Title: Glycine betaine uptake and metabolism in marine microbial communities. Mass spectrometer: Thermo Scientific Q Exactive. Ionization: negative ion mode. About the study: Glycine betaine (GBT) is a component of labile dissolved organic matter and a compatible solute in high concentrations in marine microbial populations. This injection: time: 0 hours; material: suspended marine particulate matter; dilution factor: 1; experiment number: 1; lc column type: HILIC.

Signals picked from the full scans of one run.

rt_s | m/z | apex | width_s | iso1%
804 | 227.9545 | 2.3e5 | 18 | -
806 | 162.0666 | 3.3e5 | 17 | -
806 | 96.0556 | 1.5e5 | 8 | -
806 | 245.9139 | 1.3e5 | 8 | -
806 | 198.9557 | 1.1e5 | 9 | -
806 | 216.0889 | 1.1e5 | 9 | -
807 | 171.9906 | 3.8e5 | 9 | -
807 | 60.9568 | 3.7e5 | 31 | -
807 | 60.9782 | 2.4e5 | 17 | -
807 | 214.9334 | 1.7e5 | 34 | -
807 | 80.9156 | 1.4e5 | 25 | -
807 | 85.0284 | 1.0e5 | 8 | -
808 | 210.0591 | 1.9e5 | 75 | -
808 | 134.9810 | 1.9e5 | 25 | -
809 | 82.0287 | 6.7e5 | 4 | -
809 | 100.0393 | 1.3e5 | 19 | -
810 | 256.9112 | 1.6e5 | 12 | -
811 | 61.0268 | 3.2e5 | 13 | -
812 | 110.0349 | 2.9e5 | 9 | -
813 | 136.0506 | 5.7e5 | 8 | -
813 | 122.0349 | 5.4e5 | 15 | -
813 | 134.0351 | 5.1e5 | 9 | -
813 | 81.0446 | 3.5e5 | 15 | -
813 | 95.0240 | 3.3e5 | 18 | -
813 | 111.0553 | 2.9e5 | 17 | -
813 | 99.0189 | 2.6e5 | 7 | -
813 | 97.0396 | 2.4e5 | 26 | -
813 | 161.0460 | 2.1e5 | 12 | -
813 | 87.0187 | 1.5e5 | 8 | -
813 | 113.0346 | 1.4e5 | 8 | -
813 | 139.0503 | 1.4e5 | 8 | -
813 | 112.9846 | 1.3e5 | 19 | -
814 | 148.0508 | 6.5e5 | 8 | -
814 | 131.0354 | 6.3e5 | 8 | -
814 | 120.0557 | 6.1e5 | 8 | -
814 | 105.0447 | 5.6e5 | 8 | -
814 | 171.0669 | 4.7e5 | 21 | -
814 | 186.0780 | 4.0e5 | 10 | -
814 | 133.0510 | 3.7e5 | 8 | -
814 | 107.0240 | 3.6e5 | 8 | -
814 | 173.0461 | 1.8e5 | 5 | -
814 | 119.0241 | 1.6e5 | 14 | -
814 | 96.0556 | 1.6e5 | 8 | -
814 | 133.0397 | 1.5e5 | 9 | -
814 | 161.0825 | 1.3e5 | 12 | -
814 | 225.0891 | 1.3e5 | 5 | -
815 | 130.0401 | 4.9e5 | 22 | -
815 | 118.0400 | 4.7e5 | 8 | -
815 | 147.0668 | 3.6e5 | 10 | -
815 | 90.0086 | 3.0e5 | 16 | -
815 | 160.0509 | 2.6e5 | 8 | -
815 | 198.0781 | 2.2e5 | 26 | -
815 | 146.0350 | 2.1e5 | 6 | -
815 | 144.0558 | 2.1e5 | 18 | -
815 | 190.0731 | 2.0e5 | 11 | -
815 | 135.0554 | 1.7e5 | 8 | -
815 | 89.0134 | 1.7e5 | 6 | -
815 | 216.0889 | 1.5e5 | 5 | -
815 | 227.9578 | 1.4e5 | 7 | -
815 | 203.0935 | 1.4e5 | 6 | -
815 | 199.1698 | 1.1e5 | 10 | -
816 | 114.9351 | 2.0e5 | 11 | -
816 | 96.0080 | 1.2e5 | 11 | -
817 | 121.0509 | 6.5e5 | 17 | -
817 | 150.0664 | 4.8e5 | 17 | -
817 | 157.0511 | 4.4e5 | 8 | -
817 | 123.0554 | 3.3e5 | 20 | -
817 | 238.9486 | 2.6e5 | 55 | -
817 | 172.0622 | 2.5e5 | 22 | -
817 | 138.0663 | 2.5e5 | 16 | -
817 | 121.0397 | 2.3e5 | 22 | -
817 | 149.0460 | 2.2e5 | 19 | -
817 | 202.0731 | 2.2e5 | 10 | -
817 | 256.9466 | 1.9e5 | 23 | -
817 | 108.0385 | 1.7e5 | 8 | -
817 | 125.0346 | 1.5e5 | 11 | -
817 | 166.0615 | 1.3e5 | 8 | -
818 | 92.0242 | 6.7e5 | 9 | -
818 | 68.0130 | 6.6e5 | 9 | -
818 | 163.0617 | 6.2e5 | 8 | -
818 | 82.0399 | 6.0e5 | 14 | -
818 | 175.0619 | 4.3e5 | 16 | -
818 | 159.0669 | 4.1e5 | 9 | -
818 | 189.0776 | 3.5e5 | 9 | -
818 | 148.9610 | 3.2e5 | 97 | -
818 | 108.0192 | 3.2e5 | 7 | -
818 | 60.9569 | 3.2e5 | 8 | -
818 | 124.0506 | 2.9e5 | 12 | -
818 | 173.0826 | 2.3e5 | 14 | -
818 | 111.0189 | 1.7e5 | 8 | -
818 | 188.9538 | 1.3e5 | 26 | -
819 | 61.9982 | 2.3e5 | 11 | -
819 | 76.9688 | 1.4e5 | 8 | -
819 | 105.9348 | 1.3e5 | 16 | -
819 | 222.9149 | 1.2e5 | 9 | -
820 | 112.9981 | 1.6e5 | 36 | -
820 | 248.9225 | 1.3e5 | 8 | -
821 | 114.0186 | 2.0e5 | 38 | -
822 | 157.0116 | 1.3e5 | 13 | -
823 | 205.1595 | 1.7e5 | 62 | -
823 | 88.0028 | 1.5e5 | 5 | -
824 | 61.0046 | 3.1e5 | 12 | -
824 | 242.9042 | 1.2e5 | 6 | -
824 | 176.9320 | 2.0e5 | 10 | -
824 | 63.9995 | 1.8e5 | 9 | -
825 | 148.0508 | 5.5e5 | 7 | -
825 | 100.0393 | 1.5e5 | 9 | -
826 | 115.0390 | 1.4e5 | 10 | -
827 | 227.9527 | 2.3e5 | 16 | -
828 | 367.0362 | 3.3e5 | 8 | -
828 | 72.0079 | 1.7e5 | 11 | -
830 | 142.9723 | 4.0e5 | 4 | -
830 | 61.0104 | 1.9e5 | 9 | -
830 | 129.0912 | 1.8e5 | 19 | -
830 | 101.0233 | 1.4e5 | 15 | -
833 | 137.9398 | 3.8e5 | 26 | -
835 | 157.1226 | 3.5e5 | 35 | -
836 | 227.9560 | 5.1e5 | 25 | -
836 | 96.8699 | 4.3e5 | 12 | -
836 | 95.9510 | 4.0e5 | 14 | -
836 | 97.0291 | 3.9e5 | 12 | -
836 | 138.9368 | 2.8e5 | 10 | -
838 | 178.9120 | 2.4e5 | 10 | -
839 | 232.8744 | 6.1e5 | 23 | -
839 | 226.0542 | 3.7e5 | 40 | -
839 | 198.9270 | 3.1e5 | 17 | -
839 | 73.0283 | 3.1e5 | 17 | -
839 | 407.8892 | 2.7e5 | 9 | -
839 | 294.8911 | 2.4e5 | 7 | -
840 | 390.8629 | 5.0e5 | 5 | -
840 | 227.9516 | 4.3e5 | 11 | -
840 | 198.9185 | 4.0e5 | 12 | -
840 | 505.8564 | 3.6e5 | 9 | -
840 | 131.0353 | 6.1e5 | 9 | -
840 | 121.0509 | 5.3e5 | 10 | -
840 | 171.0670 | 4.4e5 | 5 | -
840 | 412.8316 | 4.0e5 | 14 | -
840 | 81.9520 | 4.0e5 | 15 | -
840 | 174.9368 | 3.8e5 | 20 | -
840 | 213.0730 | 2.6e5 | 18 | -
840 | 194.8772 | 2.4e5 | 9 | -
840 | 186.0780 | 2.3e5 | 7 | -
842 | 100.9590 | 5.7e5 | 12 | -
842 | 332.8378 | 2.1e5 | 9 | -
844 | 61.0174 | 4.7e5 | 15 | -
844 | 218.9049 | 3.7e5 | 22 | -
844 | 121.0285 | 2.8e5 | 41 | -
844 | 434.8139 | 2.3e5 | 6 | -
845 | 88.0029 | 3.3e5 | 19 | -
846 | 218.8938 | 3.3e5 | 23 | -
847 | 217.8973 | 4.3e5 | 12 | -
847 | 138.9367 | 3.6e5 | 14 | -
848 | 131.0353 | 5.1e5 | 14 | -
848 | 118.0400 | 4.0e5 | 16 | -
849 | 98.9657 | 2.9e5 | 8 | -
851 | 92.0242 | 5.0e5 | 11 | -
851 | 60.9568 | 3.8e5 | 37 | -
851 | 147.0668 | 2.0e5 | 11 | -
851 | 114.0186 | 1.5e5 | 36 | -
852 | 115.0754 | 4.2e5 | 130 | -
853 | 60.9738 | 2.2e5 | 7 | -
853 | 98.9657 | 2.1e5 | 35 | -
853 | 87.0188 | 1.9e5 | 12 | -
854 | 133.0510 | 3.3e5 | 17 | -
854 | 434.8142 | 2.8e5 | 8 | -
854 | 249.9703 | 1.9e5 | 36 | -
856 | 103.9978 | 5.3e5 | 24 | -
856 | 111.0553 | 3.1e5 | 11 | -
856 | 205.1594 | 1.9e5 | 42 | -
856 | 97.0396 | 1.5e5 | 10 | -
857 | 196.8850 | 2.0e5 | 6 | -
858 | 123.9010 | 2.2e5 | 41 | -
859 | 238.8789 | 1.9e5 | 7 | -
859 | 129.0911 | 1.1e5 | 15 | -
860 | 61.0268 | 2.9e5 | 11 | -
860 | 72.0079 | 1.9e5 | 17 | -
861 | 176.9320 | 2.3e5 | 26 | -
861 | 63.9995 | 1.8e5 | 7 | -
863 | 96.9687 | 4.6e5 | 7 | -
865 | 339.9046 | 1.8e5 | 23 | -
865 | 80.9156 | 1.5e5 | 9 | -
866 | 101.0345 | 1.4e5 | 14 | -
867 | 149.0460 | 1.6e5 | 20 | -
867 | 184.0622 | 9.5e4 | 6 | -
868 | 61.0033 | 3.6e5 | 9 | -
868 | 76.9688 | 1.1e5 | 9 | -
869 | 130.0401 | 4.9e5 | 10 | -
869 | 90.0086 | 2.4e5 | 11 | -
869 | 198.0780 | 2.2e5 | 12 | -
869 | 201.0778 | 2.0e5 | 7 | -
869 | 202.0731 | 1.9e5 | 12 | -
869 | 216.0889 | 1.5e5 | 23 | -
871 | 100.0393 | 1.3e5 | 14 | -
871 | 105.9348 | 1.3e5 | 19 | -
872 | 131.0354 | 6.3e5 | 9 | -
872 | 122.0349 | 4.8e5 | 14 | -
872 | 108.0192 | 2.7e5 | 10 | -
872 | 140.9646 | 2.5e5 | 17 | -
872 | 124.0506 | 2.2e5 | 13 | -
872 | 213.0888 | 1.6e5 | 9 | -
872 | 210.0591 | 1.4e5 | 20 | -
872 | 94.0286 | 1.4e5 | 7 | -
873 | 60.9798 | 3.7e5 | 14 | -
873 | 60.9791 | 1.9e5 | 8 | -
873 | 80.0106 | 1.8e5 | 35 | -
873 | 101.0233 | 1.6e5 | 45 | -
873 | 61.0101 | 1.6e5 | 11 | -
873 | 60.9746 | 1.5e5 | 13 | -
873 | 242.9043 | 9.8e4 | 11 | -
873 | 100.0029 | 8.8e4 | 5 | -
874 | 60.9571 | 3.0e5 | 7 | -
877 | 60.9737 | 1.6e5 | 12 | -
877 | 89.0232 | 1.2e5 | 8 | -
878 | 199.1699 | 8.6e4 | 6 | -
880 | 61.0269 | 3.1e5 | 36 | -
880 | 256.9468 | 1.1e5 | 10 | -
881 | 227.9507 | 2.5e5 | 40 | -
883 | 105.0447 | 4.6e5 | 7 | -
883 | 146.0715 | 1.5e5 | 10 | -
883 | 119.0241 | 1.3e5 | 8 | -
884 | 165.0187 | 1.9e5 | 37 | -
884 | 246.9301 | 1.4e5 | 9 | -
885 | 118.0400 | 5.2e5 | 10 | -
885 | 187.0620 | 1.8e5 | 8 | -
885 | 190.0730 | 1.5e5 | 10 | -
885 | 96.0556 | 1.2e5 | 6 | -
886 | 72.0079 | 1.4e5 | 8 | -
886 | 129.0911 | 1.3e5 | 21 | -
887 | 60.9776 | 2.5e5 | 20 | -
887 | 240.8709 | 1.1e5 | 9 | -
890 | 132.9834 | 4.4e5 | 36 | -
890 | 107.0240 | 4.2e5 | 7 | -
890 | 110.0349 | 3.8e5 | 26 | -
890 | 111.0553 | 3.4e5 | 12 | -
890 | 175.0619 | 3.4e5 | 17 | -
890 | 256.9467 | 2.2e5 | 5 | -
890 | 160.0509 | 1.7e5 | 19 | -
890 | 134.9810 | 1.3e5 | 41 | -
890 | 184.0623 | 1.3e5 | 9 | -
892 | 61.0022 | 3.9e5 | 22 | -
892 | 133.9841 | 1.5e5 | 15 | -
892 | 131.0354 | 6.3e5 | 9 | -
892 | 150.0664 | 6.2e5 | 10 | -
892 | 171.0669 | 5.0e5 | 12 | -
892 | 82.0399 | 4.8e5 | 15 | -
892 | 159.0669 | 4.0e5 | 6 | -
892 | 107.0433 | 3.9e5 | 10 | -
892 | 186.0780 | 3.0e5 | 14 | -
892 | 162.0666 | 2.8e5 | 22 | -
892 | 198.0781 | 2.5e5 | 19 | -
892 | 161.0460 | 1.8e5 | 15 | -
892 | 111.0189 | 1.8e5 | 17 | -
892 | 173.0826 | 1.6e5 | 26 | -
892 | 137.0347 | 1.6e5 | 15 | -
892 | 272.9245 | 1.4e5 | 26 | -
892 | 139.0504 | 1.2e5 | 7 | -
893 | 130.0401 | 4.2e5 | 9 | -
893 | 99.0189 | 2.5e5 | 33 | -
893 | 60.9571 | 2.5e5 | 6 | -
893 | 97.0396 | 2.4e5 | 10 | -
894 | 187.0619 | 1.7e5 | 8 | -
896 | 120.0557 | 5.9e5 | 18 | -
896 | 122.0349 | 5.0e5 | 17 | -
896 | 177.0775 | 4.5e5 | 4 | -
896 | 123.0554 | 4.4e5 | 18 | -
896 | 157.0512 | 4.0e5 | 13 | -
896 | 124.0506 | 3.8e5 | 27 | -
896 | 95.0239 | 3.8e5 | 10 | -
896 | 147.0667 | 3.5e5 | 23 | -
896 | 138.0663 | 3.4e5 | 20 | -
896 | 121.0397 | 3.2e5 | 11 | -
896 | 108.0192 | 2.9e5 | 12 | -
896 | 202.0731 | 2.8e5 | 7 | -
896 | 96.0080 | 1.9e5 | 9 | -
896 | 144.0558 | 1.8e5 | 9 | -
896 | 146.0715 | 1.7e5 | 6 | -
896 | 123.0189 | 1.6e5 | 7 | -
898 | 101.0345 | 1.5e5 | 18 | -
901 | 93.0334 | 4.9e5 | 73 | -
902 | 105.9347 | 1.3e5 | 9 | -
903 | 114.9351 | 2.0e5 | 50 | -
903 | 133.9841 | 1.2e5 | 10 | -
903 | 203.9285 | 1.0e5 | 12 | -
904 | 131.0353 | 4.3e5 | 10 | -
904 | 215.0740 | 1.8e5 | 80 | -
904 | 165.0186 | 1.3e5 | 22 | -
905 | 121.0509 | 4.8e5 | 9 | -
905 | 134.0350 | 4.4e5 | 15 | -
906 | 60.9786 | 2.1e5 | 13 | -
906 | 256.9468 | 1.5e5 | 18 | -
906 | 129.0912 | 1.5e5 | 11 | -
907 | 96.0080 | 1.4e5 | 28 | -
907 | 146.0350 | 8.7e4 | 5 | -
908 | 118.0400 | 3.4e5 | 13 | -
908 | 115.0390 | 1.9e5 | 90 | -
909 | 111.0189 | 1.5e5 | 10 | -
910 | 130.0401 | 3.8e5 | 13 | -
910 | 72.0079 | 1.5e5 | 38 | -
911 | 187.0619 | 2.4e5 | 7 | -
911 | 339.9047 | 1.9e5 | 8 | -
911 | 80.0106 | 1.6e5 | 92 | -
911 | 198.9558 | 1.5e5 | 9 | -
911 | 216.0888 | 1.4e5 | 10 | -
911 | 202.0731 | 1.0e5 | 6 | -
911 | 141.0003 | 8.3e4 | 7 | -
916 | 101.0233 | 1.4e5 | 26 | -
917 | 63.9995 | 1.9e5 | 10 | -
917 | 249.9704 | 1.8e5 | 35 | -
918 | 138.0188 | 1.7e5 | 26 | -
918 | 105.9348 | 1.6e5 | 8 | -
919 | 61.0269 | 3.2e5 | 43 | -
920 | 171.1384 | 1.7e5 | 21 | -
920 | 100.0029 | 1.1e5 | 9 | -
921 | 97.0395 | 1.2e5 | 7 | -
922 | 133.9842 | 9.5e4 | 11 | -
923 | 60.9571 | 2.9e5 | 14 | -
923 | 214.0805 | 2.0e5 | 28 | -
923 | 280.9058 | 1.9e5 | 35 | -
923 | 112.9981 | 1.4e5 | 33 | -
923 | 214.9335 | 1.2e5 | 29 | -
925 | 60.8696 | 6.5e5 | 12 | -
925 | 133.0398 | 1.2e5 | 8 | -
926 | 93.0082 | 1.5e5 | 19 | -
928 | 61.0269 | 3.8e5 | 19 | -
928 | 117.0182 | 1.3e5 | 16 | -
928 | 117.9277 | 1.2e5 | 18 | -
929 | 256.9113 | 2.3e5 | 23 | -
929 | 105.9348 | 1.7e5 | 34 | -
930 | 165.0186 | 1.2e5 | 7 | -
931 | 118.0400 | 5.8e5 | 6 | -
931 | 198.0781 | 2.7e5 | 16 | -
931 | 172.0622 | 2.0e5 | 11 | -
931 | 173.0462 | 1.7e5 | 8 | -
932 | 339.9044 | 1.6e5 | 14 | -
933 | 129.0912 | 1.6e5 | 10 | -
933 | 149.0460 | 1.3e5 | 15 | -
933 | 214.9334 | 1.3e5 | 11 | -
934 | 121.0397 | 1.8e5 | 19 | -
934 | 101.0345 | 1.4e5 | 9 | -
935 | 60.9790 | 2.6e5 | 11 | -
936 | 63.9995 | 1.9e5 | 16 | -
936 | 100.0393 | 1.2e5 | 5 | -
937 | 114.9350 | 1.6e5 | 8 | -
938 | 92.0494 | 1.8e5 | 117 | -
938 | 60.9736 | 1.6e5 | 10 | -
940 | 171.1383 | 1.5e5 | 41 | -
941 | 222.9147 | 2.1e5 | 10 | -
941 | 101.0233 | 1.7e5 | 10 | -
942 | 232.9240 | 1.3e5 | 7 | -
944 | 164.0458 | 1.1e5 | 10 | -
944 | 163.0617 | 4.1e5 | 25 | -
944 | 122.0349 | 3.1e5 | 14 | -
944 | 111.0189 | 1.8e5 | 6 | -
944 | 187.0619 | 1.4e5 | 12 | -
944 | 248.9223 | 1.4e5 | 18 | -
945 | 175.0619 | 3.5e5 | 6 | -
945 | 90.0086 | 2.7e5 | 8 | -
945 | 189.0777 | 2.4e5 | 12 | -
945 | 160.0508 | 2.3e5 | 8 | -
945 | 147.0667 | 2.2e5 | 9 | -
945 | 99.0188 | 2.1e5 | 46 | -
945 | 108.0191 | 2.1e5 | 14 | -
945 | 97.0396 | 1.9e5 | 16 | -
945 | 101.0345 | 1.4e5 | 6 | -
946 | 138.0188 | 2.0e5 | 22 | -
948 | 107.0240 | 3.0e5 | 46 | -
948 | 111.0553 | 3.0e5 | 18 | -
948 | 149.0460 | 2.0e5 | 19 | -
948 | 249.9702 | 1.5e5 | 7 | -
950 | 209.0089 | 6.5e5 | 10 | -
950 | 101.0233 | 1.4e5 | 14 | -
950 | 203.9286 | 1.3e5 | 20 | -
951 | 165.0186 | 2.9e5 | 13 | -
951 | 227.9481 | 2.4e5 | 11 | -
951 | 61.0101 | 2.2e5 | 12 | -
952 | 60.9785 | 2.8e5 | 39 | -
952 | 146.0715 | 1.6e5 | 9 | -
952 | 198.9555 | 1.0e5 | 8 | -
953 | 60.8696 | 4.9e5 | 13 | -
953 | 60.9673 | 3.0e5 | 8 | -
953 | 157.0114 | 1.6e5 | 12 | -
954 | 256.9113 | 2.1e5 | 10 | -
954 | 214.0804 | 2.1e5 | 8 | -
954 | 138.0663 | 2.1e5 | 34 | -
954 | 257.9215 | 1.2e5 | 6 | -
955 | 61.0272 | 3.2e5 | 14 | -
955 | 144.0559 | 1.4e5 | 5 | -
956 | 92.0242 | 5.2e5 | 24 | -
956 | 111.0189 | 1.4e5 | 6 | -
956 | 93.0082 | 1.2e5 | 7 | -
956 | 128.0343 | 1.1e5 | 8 | -
957 | 148.9610 | 3.7e5 | 195 | -
958 | 61.0050 | 2.6e5 | 12 | -
958 | 61.0175 | 2.6e5 | 8 | -
958 | 256.9467 | 2.0e5 | 34 | -
958 | 245.9141 | 1.4e5 | 6 | -
959 | 322.9188 | 1.1e5 | 6 | -
960 | 304.9206 | 1.4e5 | 24 | -
960 | 198.9558 | 1.3e5 | 6 | -
960 | 244.9037 | 1.2e5 | 8 | -
